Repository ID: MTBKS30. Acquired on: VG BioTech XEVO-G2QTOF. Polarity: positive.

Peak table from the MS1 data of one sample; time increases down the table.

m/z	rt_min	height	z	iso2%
178.989	10.44	1.3e2	-	-
255.215	10.45	2.5e2	-	-
313.274	10.45	2.2e2	-	-
188.956	10.45	1.5e2	-	-
171.150	10.45	1.2e2	-	-
301.215	10.47	4.0e2	-	-
149.988	10.47	1.4e2	-	-
101.070	10.47	1.2e2	-	-
255.207	10.47	3.4e2	-	-
141.982	10.47	3.1e2	-	-
130.050	10.47	2.0e2	-	-
190.953	10.47	1.7e2	-	-
354.932	10.47	1.2e2	-	-
241.217	10.48	1.4e2	-	-
113.019	10.49	2.4e2	-	-
110.020	10.49	1.8e2	-	-
255.219	10.49	1.3e2	-	-
286.908	10.49	1.2e2	-	-
91.503	10.50	2.1e2	-	-
102.125	10.50	1.2e2	-	-
284.911	10.50	2.7e2	-	-
147.929	10.51	2.2e2	-	-
142.989	10.51	2.4e2	-	-
182.962	10.52	2.4e2	-	-
143.954	10.52	1.4e2	-	-
171.147	10.52	1.6e2	-	-
195.993	10.52	1.2e2	-	-
149.021	10.53	2.0e2	-	-
140.998	10.54	1.7e2	-	-
99.512	10.54	1.3e2	-	-
190.956	10.54	1.6e2	-	-
153.124	10.54	1.2e2	-	-
112.520	10.55	3.4e2	-	-
130.054	10.55	1.2e2	-	-
251.193	10.55	1.2e2	-	-
267.264	10.55	1.7e2	-	-
156.993	10.55	1.5e2	-	-
449.109	10.55	1.2e2	-	-
85.076	10.55	2.4e2	-	-
149.930	10.55	2.0e2	-	-
313.274	10.55	1.6e2	-	-
256.920	10.55	1.5e2	-	-
91.504	10.56	2.6e2	-	-
156.990	10.56	2.0e2	-	-
281.246	10.56	2.0e2	-	-
188.958	10.56	1.7e2	-	-
186.984	10.59	3.7e2	-	-
224.163	10.59	3.2e2	-	-
176.090	10.59	1.8e2	-	-
94.044	10.59	1.2e2	-	-
255.232	10.60	1.8e2	-	-
158.985	10.60	1.4e2	-	-
267.269	10.61	2.4e2	-	-
284.273	10.61	1.2e2	-	-
147.932	10.61	1.8e2	-	-
131.533	10.63	3.7e2	-	-
182.960	10.63	2.4e2	-	-
286.911	10.63	1.2e2	-	-
147.930	10.63	1.2e2	-	-
224.158	10.63	2.1e2	-	-
267.266	10.64	2.1e2	-	-
256.909	10.65	1.4e2	-	-
128.106	10.65	1.3e2	-	-
110.020	10.66	2.2e2	-	-
102.127	10.66	1.9e2	-	-
267.269	10.67	2.1e2	-	-
149.934	10.67	1.8e2	-	-
224.989	10.67	1.2e2	-	-
156.990	10.67	2.3e2	-	-
171.144	10.68	1.3e2	-	-
91.507	10.68	1.2e2	-	-
149.025	10.69	1.6e2	-	-
171.149	10.69	1.4e2	-	-
140.987	10.70	1.2e2	-	-
186.982	10.70	3.2e2	-	-
147.929	10.70	2.2e2	-	-
132.530	10.70	1.5e2	-	-
190.959	10.71	1.9e2	-	-
195.992	10.71	2.6e2	-	-
313.268	10.72	1.3e2	-	-
174.959	10.72	1.3e2	-	-
158.984	10.72	1.2e2	-	-
284.910	10.72	3.5e2	-	-
121.063	10.72	1.2e2	-	-
91.503	10.73	3.6e2	-	-
182.960	10.73	1.6e2	-	-
188.958	10.73	2.0e2	-	-
158.962	10.73	1.4e2	-	-
173.130	10.73	1.4e2	-	-
141.984	10.73	3.4e2	-	-
130.047	10.73	1.3e2	-	-
113.016	10.76	4.1e2	-	-
281.250	10.76	1.5e2	-	-
186.982	10.76	3.7e2	-	-
354.412	10.76	2.4e2	-	-
99.510	10.76	1.2e2	-	-
142.122	10.77	3.1e2	-	-
186.977	10.77	1.4e2	-	-
279.235	10.78	1.5e2	-	-
182.962	10.79	1.4e2	-	-
128.109	10.79	1.8e2	-	-
240.156	10.79	1.2e2	-	-
131.535	10.79	1.2e2	-	-
91.506	10.80	1.4e2	-	-
171.141	10.80	1.2e2	-	-
223.987	10.80	2.1e2	-	-
297.238	10.82	1.5e2	-	-
338.277	10.82	1.5e2	-	-
235.181	10.82	1.4e2	-	-
354.417	10.82	1.8e2	-	-
336.322	10.82	1.6e2	-	-
158.119	10.82	1.7e2	-	-
245.227	10.83	1.2e2	-	-
171.149	10.84	2.6e2	-	-
265.250	10.84	1.6e2	-	-
607.252	10.84	2.0e2	-	-
319.283	10.84	1.6e2	-	-
723.469	10.84	1.2e2	-	-
227.200	10.85	2.7e2	-	-
445.298	10.85	1.4e2	-	-
163.039	10.85	2.7e2	-	-
284.914	10.86	2.8e2	-	-
449.112	10.86	2.5e2	-	-
381.083	10.86	2.3e2	-	-
510.439	10.86	2.1e2	-	-
135.081	10.86	1.8e2	-	-
487.216	10.86	1.7e2	-	-
124.086	10.86	1.6e2	-	-
570.582	10.86	1.4e2	-	-
109.102	10.86	1.3e2	-	-
571.607	10.87	3.3e2	-	-
635.412	10.87	3.1e2	-	-
526.428	10.87	3.0e2	-	-
363.306	10.87	2.2e2	-	-
553.430	10.87	2.0e2	-	-
245.226	10.87	2.0e2	-	-
130.158	10.87	1.6e2	-	-
251.049	10.87	1.2e2	-	-
223.991	10.87	2.9e2	-	-
592.386	10.87	1.6e2	-	-
254.159	10.87	1.4e2	-	-
137.134	10.87	1.4e2	-	-
236.143	10.87	1.2e2	-	-
547.358	10.88	3.9e2	-	-
599.642	10.88	3.7e2	-	-
465.379	10.88	3.5e2	-	-
381.076	10.88	2.2e2	-	-
233.156	10.88	1.8e2	-	-
213.223	10.88	1.6e2	-	-
383.261	10.89	2.4e2	-	-
509.411	10.89	2.2e2	-	-
466.412	10.89	2.1e2	-	-
227.197	10.89	2.1e2	-	-
242.284	10.89	2.0e2	-	-
731.359	10.89	1.4e2	-	-
333.296	10.92	4.0e2	-	-
171.146	10.92	3.2e2	-	-
435.296	10.92	3.1e2	-	-
702.540	10.92	2.5e2	-	-
411.215	10.92	2.2e2	-	-
171.136	10.92	1.9e2	-	-
247.244	10.92	1.5e2	-	-
509.392	10.92	1.5e2	-	-
723.483	10.92	1.5e2	-	-
315.199	10.93	4.0e2	-	-
658.511	10.93	2.0e2	-	-
504.336	10.93	1.7e2	-	-
237.147	10.93	1.6e2	-	-
679.454	10.93	1.3e2	-	-
635.392	10.93	1.3e2	-	-
151.149	10.93	1.2e2	-	-
299.200	10.94	4.1e2	-	-
110.020	10.94	3.9e2	-	-
291.199	10.94	3.7e2	-	-
167.108	10.94	3.6e2	-	-
581.396	10.94	2.8e2	-	-
635.430	10.94	2.8e2	-	-
373.264	10.94	2.7e2	-	-
137.131	10.94	2.3e2	-	-
316.195	10.94	2.2e2	-	-
221.150	10.94	2.0e2	-	-
399.257	10.94	1.9e2	-	-
291.192	10.94	1.3e2	-	-
381.246	10.96	4.1e2	-	-
382.244	10.96	3.6e2	-	-
422.386	10.96	2.7e2	-	-
279.157	10.96	2.3e2	-	-
631.393	10.96	2.1e2	-	-
158.114	10.96	1.8e2	-	-
197.118	10.96	1.8e2	-	-
398.240	10.96	1.7e2	-	-
353.205	10.96	1.6e2	-	-
465.395	10.96	1.5e2	-	-
182.963	10.96	1.3e2	-	-
436.295	10.96	1.3e2	-	-
421.349	10.97	3.7e2	-	-
195.126	10.97	1.7e2	-	-
365.244	10.97	1.6e2	-	-
510.419	10.97	1.6e2	-	-
323.177	10.97	1.3e2	-	-
315.191	10.98	4.1e2	-	-
526.439	10.98	4.0e2	1	-
591.398	10.98	2.6e2	-	-
343.227	10.98	2.6e2	-	-
151.098	10.98	2.3e2	-	-
378.333	10.98	2.3e2	-	-
811.523	10.98	1.6e2	-	-
419.318	10.98	1.5e2	-	-
187.124	10.98	1.5e2	-	-
97.101	10.98	1.3e2	-	-
671.375	10.98	1.2e2	-	-
311.222	10.98	1.2e2	-	-
279.232	10.99	3.8e2	-	-
153.134	10.99	3.4e2	-	-
223.986	10.99	2.8e2	-	-
570.463	10.99	2.6e2	-	-
451.287	10.99	2.5e2	-	-
711.373	10.99	2.4e2	-	-
549.177	10.99	2.4e2	-	-
235.183	10.99	2.3e2	-	-
679.434	10.99	2.3e2	1	-
163.109	10.99	2.2e2	-	-
335.198	10.99	2.0e2	-	-
111.519	10.99	1.4e2	-	-
425.154	10.99	1.4e2	-	-
127.112	10.99	1.2e2	-	-
763.234	11.01	3.2e2	-	-
282.251	11.01	3.0e2	-	-
268.081	11.01	2.9e2	-	-
341.206	11.01	2.7e2	-	-
136.021	11.01	2.5e2	-	-
265.247	11.01	2.4e2	-	-
655.373	11.01	2.2e2	-	-
349.199	11.01	2.0e2	-	-
202.179	11.01	1.8e2	-	-
100.075	11.01	1.8e2	-	-
375.213	11.01	1.6e2	-	-
235.134	11.01	1.6e2	-	-
511.276	11.01	1.5e2	-	-
377.328	11.02	4.2e2	-	-
341.213	11.02	3.4e2	-	-
526.429	11.02	3.0e2	-	-
732.151	11.02	2.4e2	-	-
153.124	11.02	2.0e2	-	-
381.167	11.02	1.2e2	-	-
391.286	11.06	3.0e2	-	-
349.175	11.06	1.2e2	-	-
611.331	11.07	3.0e2	-	-
315.254	11.07	2.8e2	-	-
279.093	11.07	1.9e2	-	-
241.163	11.07	1.7e2	-	-
269.253	11.07	1.7e2	-	-
142.098	11.09	3.7e2	-	-
254.154	11.09	3.2e2	-	-
102.090	11.09	1.7e2	-	-
351.192	11.09	1.5e2	-	-
277.214	11.09	1.4e2	-	-
503.323	11.09	1.3e2	-	-
200.161	11.10	3.4e2	-	-
265.257	11.10	3.1e2	-	-
659.234	11.10	2.2e2	-	-
184.986	11.10	1.7e2	-	-
86.079	11.10	1.4e2	-	-
236.143	11.11	1.9e2	-	-
184.129	11.13	2.5e2	-	-
927.236	11.13	1.5e2	-	-
309.230	11.13	1.4e2	-	-
235.180	11.14	3.6e2	-	-
626.672	11.14	1.6e2	-	-
251.184	11.15	2.6e2	-	-
279.236	11.15	2.5e2	-	-
315.258	11.15	1.9e2	-	-
195.121	11.15	1.6e2	-	-
198.146	11.19	2.4e2	-	-
811.515	11.19	2.2e2	-	-
279.161	11.19	1.9e2	-	-
254.148	11.19	1.8e2	-	-
184.136	11.19	1.5e2	-	-
649.437	11.20	3.0e2	-	-
367.186	11.20	2.7e2	-	-
254.158	11.20	2.1e2	-	-
567.334	11.20	1.3e2	-	-
70.064	11.20	1.2e2	-	-
130.162	11.21	2.7e2	-	-
517.350	11.21	1.9e2	-	-
136.024	11.21	1.8e2	-	-
589.256	11.21	1.8e2	-	-
415.189	11.21	1.2e2	-	-
354.414	11.23	3.5e2	-	-
293.211	11.23	2.5e2	-	-
561.380	11.23	2.1e2	-	-
151.094	11.23	1.9e2	-	-
163.112	11.23	1.9e2	-	-
191.958	11.23	1.8e2	-	-
347.181	11.23	1.8e2	-	-
869.560	11.23	1.5e2	-	-
662.418	11.23	1.3e2	-	-
467.277	11.23	1.2e2	-	-
202.183	11.24	3.9e2	-	-
236.142	11.24	3.3e2	-	-
615.403	11.24	2.9e2	-	-
140.106	11.24	2.1e2	-	-
429.292	11.24	2.0e2	-	-
112.086	11.25	3.6e2	-	-
279.094	11.25	2.1e2	-	-
187.128	11.25	2.0e2	-	-
242.288	11.25	1.8e2	-	-
284.334	11.25	1.5e2	-	-
143.128	11.25	1.5e2	-	-
365.154	11.25	1.4e2	-	-
391.299	11.25	1.3e2	-	-
525.248	11.25	1.2e2	-	-
235.176	11.26	3.4e2	-	-
149.023	11.26	3.3e2	-	-
182.194	11.26	1.9e2	-	-
111.022	11.28	2.9e2	-	-
200.162	11.31	3.6e2	-	-
600.410	11.31	3.4e2	-	-
661.409	11.31	3.4e2	-	-
135.080	11.31	2.4e2	-	-
241.161	11.31	2.4e2	-	-
158.151	11.31	1.8e2	-	-
236.961	11.31	1.7e2	-	-
212.132	11.31	1.6e2	-	-
130.122	11.31	1.6e2	-	-
169.085	11.31	1.5e2	-	-
353.210	11.33	1.9e2	-	-
781.525	11.33	1.4e2	-	-
234.969	11.33	1.4e2	-	-
182.189	11.34	2.8e2	-	-
198.152	11.34	2.7e2	-	-
187.122	11.34	1.8e2	-	-
114.091	11.34	1.8e2	-	-
526.239	11.34	1.6e2	-	-
233.078	11.35	2.8e2	-	-
170.097	11.35	1.8e2	-	-
509.225	11.35	1.5e2	-	-
189.956	11.36	2.4e2	-	-
235.182	11.36	2.1e2	-	-
365.159	11.36	1.8e2	-	-
200.166	11.37	4.0e2	-	-
297.244	11.37	2.5e2	-	-
251.189	11.37	1.9e2	-	-
479.311	11.37	1.3e2	-	-
70.065	11.37	1.2e2	-	-
593.269	11.37	1.2e2	-	-
355.414	11.39	1.9e2	-	-
655.274	11.39	1.3e2	-	-
256.269	11.39	1.2e2	-	-
354.414	11.40	3.7e2	-	-
351.197	11.40	2.2e2	-	-
275.125	11.40	1.8e2	-	-
246.119	11.40	1.7e2	-	-
349.184	11.42	3.1e2	-	-
187.127	11.42	2.5e2	-	-
233.083	11.42	1.8e2	-	-
235.138	11.42	1.7e2	-	-
234.958	11.46	3.4e2	-	-
171.154	11.46	3.3e2	-	-
365.173	11.46	3.1e2	-	-
143.123	11.46	2.3e2	-	-
279.098	11.46	1.6e2	-	-
334.051	11.46	1.3e2	-	-
524.356	11.48	2.0e2	-	-
198.148	11.49	2.5e2	-	-
985.677	11.49	2.2e2	-	-
349.168	11.49	1.9e2	-	-
297.240	11.49	1.1e2	-	-
501.836	11.51	4.2e2	2	-
513.302	11.51	4.0e2	-	-
898.578	11.51	3.8e2	-	-
479.825	11.51	3.7e2	-	-
526.223	11.51	1.7e2	-	-
317.134	11.51	1.2e2	-	-
744.566	11.52	2.5e2	-	-
587.387	11.52	2.4e2	-	-
877.662	11.52	2.3e2	-	-
523.851	11.52	2.1e2	-	-
1029.676	11.52	2.0e2	1	-
235.180	11.52	1.9e2	-	-
920.691	11.52	1.9e2	-	-
142.098	11.52	1.7e2	-	-
471.312	11.52	1.2e2	-	-
899.588	11.54	4.1e2	1	-
468.282	11.54	3.4e2	-	-
876.670	11.54	2.6e2	-	-
767.511	11.54	2.5e2	-	-
234.964	11.54	1.4e2	-	-
543.370	11.54	1.2e2	-	-
546.373	11.57	3.6e2	-	-
534.306	11.57	3.3e2	-	-
135.080	11.57	3.2e2	-	-
942.650	11.57	2.2e2	-	-
679.450	11.57	2.1e2	-	-
281.291	11.57	1.9e2	-	-
321.135	11.57	1.7e2	-	-
409.284	11.57	1.4e2	-	-
855.549	11.57	1.3e2	-	-
723.498	11.59	2.7e2	-	-
788.609	11.59	2.3e2	-	-
